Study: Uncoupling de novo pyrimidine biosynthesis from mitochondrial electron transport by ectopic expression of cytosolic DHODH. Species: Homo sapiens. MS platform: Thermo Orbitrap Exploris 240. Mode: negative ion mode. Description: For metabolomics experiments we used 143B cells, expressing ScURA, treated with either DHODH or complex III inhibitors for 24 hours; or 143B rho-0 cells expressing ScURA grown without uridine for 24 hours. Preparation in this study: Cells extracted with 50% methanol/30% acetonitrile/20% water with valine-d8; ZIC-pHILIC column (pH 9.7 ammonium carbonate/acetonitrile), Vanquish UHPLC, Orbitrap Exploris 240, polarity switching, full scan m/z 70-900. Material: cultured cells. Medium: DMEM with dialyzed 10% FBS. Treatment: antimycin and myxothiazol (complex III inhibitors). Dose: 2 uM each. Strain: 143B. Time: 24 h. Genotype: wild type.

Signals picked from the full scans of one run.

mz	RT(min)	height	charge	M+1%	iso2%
268.924	19.30	3.1e5	-	-	-
80.012	19.31	1.9e5	-	-	-
128.997	19.33	1.7e5	-	-	-
171.103	19.34	1.5e5	-	-	-
116.929	19.36	1.9e5	-	-	-
89.043	19.36	1.8e5	-	-	-
241.217	19.39	1.9e5	-	-	-
166.994	19.39	1.8e5	-	-	-
91.022	19.43	6.1e5	-	-	-
87.009	19.43	1.7e5	-	-	-
334.896	19.44	5.0e5	-	-	-
350.869	19.44	2.3e5	-	-	-
115.040	19.46	2.3e5	-	-	-
98.967	19.47	2.0e5	-	-	-
61.000	19.49	6.7e5	-	-	-
87.045	19.49	1.9e5	-	-	-
506.832	19.49	1.5e5	-	-	-
199.000	19.49	1.3e5	-	-	-
312.914	19.51	3.2e5	-	-	-
257.240	19.52	1.6e5	-	-	-
143.071	19.52	1.1e5	-	-	-
294.904	19.54	3.3e5	-	-	-
312.011	19.56	2.7e5	-	-	-
416.841	19.56	1.6e5	-	-	-
184.961	19.57	2.6e5	-	-	-
162.960	19.59	5.6e5	-	-	-
311.168	19.59	1.4e5	-	-	-
166.054	19.61	1.1e6	-	-	-
166.994	19.61	1.6e5	-	-	-
169.098	19.61	1.5e5	-	-	-
206.047	19.62	2.2e5	-	-	-
184.968	19.62	2.0e5	-	-	-
171.103	19.65	2.3e5	-	-	-
297.243	19.67	1.8e5	-	-	-
85.029	19.69	2.3e5	-	-	-
162.960	19.70	5.4e5	-	-	-
204.913	19.70	2.7e5	-	-	-
253.217	19.70	1.9e5	-	-	-
131.071	19.72	1.7e5	-	-	-
311.169	19.73	2.3e5	-	-	-
115.040	19.73	1.8e5	-	-	-
206.950	19.75	3.8e5	-	-	-
325.184	19.75	2.3e5	-	-	-
61.000	19.77	6.4e5	-	-	-
205.160	19.77	2.0e5	-	-	-
116.929	19.77	1.4e5	-	-	-
226.864	19.80	5.3e5	-	-	-
61.005	19.80	1.9e5	-	-	-
185.118	19.80	1.7e5	-	-	-
60.991	19.82	9.1e5	-	-	-
101.024	19.82	1.9e5	-	-	-
241.217	19.82	1.5e5	-	-	-
146.966	19.83	2.6e5	-	-	-
199.000	19.83	2.0e5	-	-	-
269.249	19.83	1.5e5	-	-	-
281.249	19.88	2.0e5	-	-	-
339.199	19.88	1.6e5	-	-	-
257.240	19.90	2.0e5	-	-	-
115.076	19.90	1.2e5	-	-	-
310.878	19.91	2.2e5	-	-	-
506.831	19.91	1.2e5	-	-	-
206.047	19.93	2.4e5	-	-	-
98.967	19.93	2.3e5	-	-	-
60.986	19.95	6.1e5	-	-	-
400.867	19.96	3.5e5	-	-	-
101.024	19.98	1.3e5	-	-	-
165.041	20.00	2.3e5	-	-	-
253.217	20.00	1.9e5	-	-	-
416.841	20.01	2.2e5	-	-	-
169.098	20.01	1.4e5	-	-	-
235.121	20.04	3.4e5	-	-	-
101.061	20.06	1.7e6	-	-	-
350.869	20.06	2.2e5	-	-	-
117.019	20.08	2.5e5	-	-	-
224.166	20.08	2.2e5	-	-	-
162.960	20.09	5.1e5	-	-	-
241.217	20.09	1.8e5	-	-	-
184.961	20.11	3.0e5	-	-	-
60.009	20.11	2.5e5	-	-	-
297.244	20.11	2.0e5	-	-	-
339.199	20.13	1.4e5	-	-	-
182.964	20.14	5.8e5	-	-	-
60.991	20.16	6.4e5	-	-	-
255.237	20.16	1.9e5	-	-	-
226.865	20.24	4.3e5	-	-	-
85.030	20.24	2.7e5	-	-	-
178.903	20.26	2.2e5	-	-	-
184.968	20.26	2.0e5	-	-	-
140.978	20.27	2.8e5	-	-	-
377.982	20.29	2.2e5	-	-	-
87.045	20.29	2.2e5	-	-	-
128.997	20.30	2.0e5	-	-	-
169.098	20.32	1.3e5	-	-	-
146.966	20.34	2.9e5	-	-	-
325.184	20.34	2.7e5	-	-	-
269.249	20.35	1.4e5	-	-	-
102.064	20.35	1.2e5	-	-	-
162.960	20.38	5.4e5	-	-	-
60.986	20.40	6.7e5	-	-	-
89.043	20.43	1.8e5	-	-	-
98.967	20.45	2.2e5	-	-	-
129.056	20.45	2.1e5	-	-	-
350.869	20.45	1.8e5	-	-	-
224.916	20.45	1.4e5	-	-	-
226.862	20.47	5.2e5	-	-	-
84.009	20.47	3.0e5	-	-	-
61.000	20.48	5.2e5	-	-	-
281.249	20.50	2.7e5	-	-	-
241.217	20.50	1.6e5	-	-	-
115.040	20.50	1.6e5	-	-	-
165.041	20.50	1.5e5	-	-	-
87.045	20.51	1.8e5	-	-	-
244.906	20.55	2.6e5	-	-	-
205.160	20.55	2.5e5	-	-	-
61.000	20.61	7.6e5	-	-	-
257.240	20.61	2.3e5	-	-	-
61.005	20.63	2.4e5	-	-	-
166.994	20.63	2.0e5	-	-	-
61.004	20.63	1.6e5	-	-	-
60.009	20.64	1.9e5	-	-	-
80.012	20.66	2.0e5	-	-	-
128.997	20.66	1.6e5	-	-	-
87.045	20.68	2.3e5	-	-	-
311.169	20.69	2.1e5	-	-	-
60.981	20.71	2.1e5	-	-	-
60.986	20.73	6.4e5	-	-	-
61.998	20.74	5.5e5	-	-	-
350.869	20.74	2.4e5	-	-	-
129.056	20.76	2.3e5	-	-	-
165.041	20.76	2.2e5	-	-	-
115.076	20.76	1.6e5	-	-	-
143.071	20.79	1.4e5	-	-	-
101.061	20.82	1.7e6	-	-	-
61.000	20.82	5.8e5	-	-	-
224.166	20.82	1.9e5	-	-	-
226.864	20.86	4.8e5	-	-	-
64.001	20.87	2.3e5	-	-	-
80.012	20.89	2.3e5	-	-	-
146.966	20.92	2.4e5	-	-	-
238.128	20.94	1.3e5	-	-	-
325.184	20.95	1.7e5	-	-	-
128.997	20.95	1.1e5	-	-	-
162.960	20.97	4.1e5	-	-	-
206.047	21.00	2.2e5	-	-	-
440.860	21.00	1.5e5	-	-	-
165.041	21.02	1.8e5	-	-	-
96.009	21.02	1.5e5	-	-	-
297.243	21.03	1.4e5	-	-	-
157.087	21.05	1.6e5	-	-	-
257.240	21.08	1.4e5	-	-	-
184.968	21.08	1.2e5	-	-	-
184.961	21.10	2.7e5	-	-	-
101.024	21.12	2.2e5	-	-	-
205.160	21.13	1.7e5	-	-	-
94.981	21.15	6.4e5	-	-	-
60.986	21.15	5.3e5	-	-	-
206.950	21.15	2.9e5	-	-	-
226.862	21.18	5.5e5	-	-	-
87.009	21.18	1.7e5	-	-	-
115.040	21.18	1.5e5	-	-	-
128.997	21.20	2.0e5	-	-	-
293.176	21.21	3.2e5	-	-	-
171.103	21.21	2.5e5	-	-	-
310.877	21.21	2.0e5	-	-	-
61.000	21.23	6.3e5	-	-	-
60.981	21.23	3.3e5	-	-	-
281.249	21.23	1.4e5	-	-	-
268.924	21.24	1.5e5	-	-	-
269.249	21.24	1.3e5	-	-	-
241.217	21.24	1.1e5	-	-	-
244.906	21.26	2.6e5	-	-	-
238.128	21.26	2.1e5	-	-	-
377.982	21.33	1.7e5	-	-	-
184.968	21.33	1.2e5	-	-	-
60.986	21.34	5.5e5	-	-	-
312.914	21.34	2.6e5	-	-	-
325.184	21.36	2.3e5	-	-	-
96.009	21.36	2.1e5	-	-	-
61.000	21.37	6.0e5	-	-	-
60.009	21.41	1.9e5	-	-	-
85.030	21.42	2.3e5	-	-	-
101.024	21.42	2.1e5	-	-	-
311.169	21.42	2.0e5	-	-	-
205.160	21.42	1.3e5	-	-	-
87.045	21.44	2.4e5	-	-	-
238.128	21.46	1.9e5	-	-	-
143.108	21.46	1.5e5	-	-	-
115.040	21.49	1.7e5	-	-	-
89.043	21.50	1.9e5	-	-	-
184.968	21.50	1.6e5	-	-	-
281.249	21.50	1.5e5	-	-	-
60.986	21.52	7.5e5	-	-	-
244.906	21.52	2.4e5	-	-	-
313.909	21.52	2.0e5	-	-	-
325.184	21.54	1.9e5	-	-	-
98.967	21.55	2.0e5	-	-	-
178.903	21.55	1.5e5	-	-	-
310.878	21.55	1.5e5	-	-	-
297.244	21.57	1.6e5	-	-	-
169.098	21.60	3.0e5	-	-	-
312.914	21.60	2.2e5	-	-	-
224.166	21.60	1.9e5	-	-	-
268.924	21.62	1.8e5	-	-	-
129.056	21.62	1.7e5	-	-	-
253.217	21.63	2.2e5	-	-	-
255.237	21.63	2.1e5	-	-	-
204.913	21.63	2.1e5	-	-	-
85.030	21.65	1.7e5	-	-	-
224.916	21.65	1.6e5	-	-	-
206.950	21.66	2.4e5	-	-	-
115.040	21.68	3.1e5	-	-	-
87.009	21.68	1.5e5	-	-	-
61.001	21.70	5.5e5	-	-	-
60.999	21.71	6.6e5	-	-	-
61.006	21.71	2.5e5	-	-	-
184.968	21.71	1.6e5	-	-	-
60.986	21.73	6.3e5	-	-	-
290.029	21.73	1.9e5	-	-	-
101.024	21.76	1.6e5	-	-	-
166.994	21.81	1.7e5	-	-	-
235.121	21.84	2.5e5	-	-	-
241.217	21.84	1.8e5	-	-	-
257.240	21.86	2.2e5	-	-	-
60.986	21.89	5.1e5	-	-	-
224.166	21.89	1.9e5	-	-	-
169.098	21.91	2.4e5	-	-	-
98.967	21.91	2.0e5	-	-	-
85.030	21.94	2.0e5	-	-	-
87.009	21.94	1.9e5	-	-	-
143.108	21.94	1.4e5	-	-	-
117.019	21.97	2.5e5	-	-	-
325.184	21.97	1.9e5	-	-	-
60.968	21.97	1.4e5	-	-	-
116.929	21.99	8.6e5	-	-	-
184.968	21.99	1.7e5	-	-	-
238.128	22.00	1.4e5	-	-	-
281.249	22.05	2.0e5	-	-	-
310.878	22.05	1.7e5	-	-	-
290.029	22.10	1.9e5	-	-	-
61.000	22.13	7.0e5	-	-	-
87.045	22.15	2.1e5	-	-	-
253.217	22.18	1.4e5	-	-	-
255.237	22.21	2.2e5	-	-	-
244.906	22.21	1.9e5	-	-	-
96.009	22.21	1.7e5	-	-	-
184.961	22.23	2.0e5	-	-	-
221.155	22.23	1.5e5	-	-	-
89.043	22.24	2.7e5	-	-	-
61.000	22.26	6.6e5	-	-	-
325.184	22.26	1.8e5	-	-	-
61.006	22.28	2.3e5	-	-	-
60.969	22.28	1.4e5	-	-	-
128.997	22.29	2.3e5	-	-	-
178.903	22.29	2.0e5	-	-	-
350.869	22.29	1.5e5	-	-	-
166.994	22.29	1.3e5	-	-	-
60.986	22.31	7.3e5	-	-	-
226.862	22.32	5.4e5	-	-	-
204.913	22.32	1.7e5	-	-	-
297.244	22.36	2.6e5	-	-	-
165.041	22.36	1.7e5	-	-	-
87.045	22.36	1.4e5	-	-	-
311.169	22.37	1.8e5	-	-	-
87.009	22.42	1.8e5	-	-	-
281.249	22.44	1.9e5	-	-	-
325.184	22.47	2.2e5	-	-	-
400.867	22.47	2.0e5	-	-	-
224.166	22.47	1.7e5	-	-	-
60.009	22.50	2.4e5	-	-	-
101.024	22.50	1.9e5	-	-	-
184.968	22.50	1.0e5	-	-	-
241.217	22.53	2.4e5	-	-	-
199.000	22.53	1.4e5	-	-	-
87.045	22.55	1.8e5	-	-	-
294.904	22.58	2.3e5	-	-	-
60.986	22.60	6.2e5	-	-	-
297.244	22.61	1.5e5	-	-	-
185.155	22.69	1.6e5	-	-	-
299.027	22.69	1.2e5	-	-	-
255.237	22.71	2.1e5	-	-	-
128.997	22.71	1.8e5	-	-	-
89.043	22.73	1.9e5	-	-	-
206.950	22.74	2.8e5	-	-	-
85.030	22.76	2.1e5	-	-	-
87.009	22.76	2.0e5	-	-	-
178.903	22.76	1.5e5	-	-	-
290.029	22.78	2.2e5	-	-	-
257.240	22.81	1.8e5	-	-	-
61.999	22.81	1.3e5	-	-	-
94.981	22.82	5.9e5	-	-	-
60.009	22.82	1.8e5	-	-	-
312.914	22.82	1.3e5	-	-	-
224.166	22.84	1.8e5	-	-	-
224.916	22.86	2.3e5	-	-	-
101.061	22.92	1.5e6	-	-	-
297.244	22.95	1.2e5	-	-	-
166.054	22.97	1.5e6	-	-	-
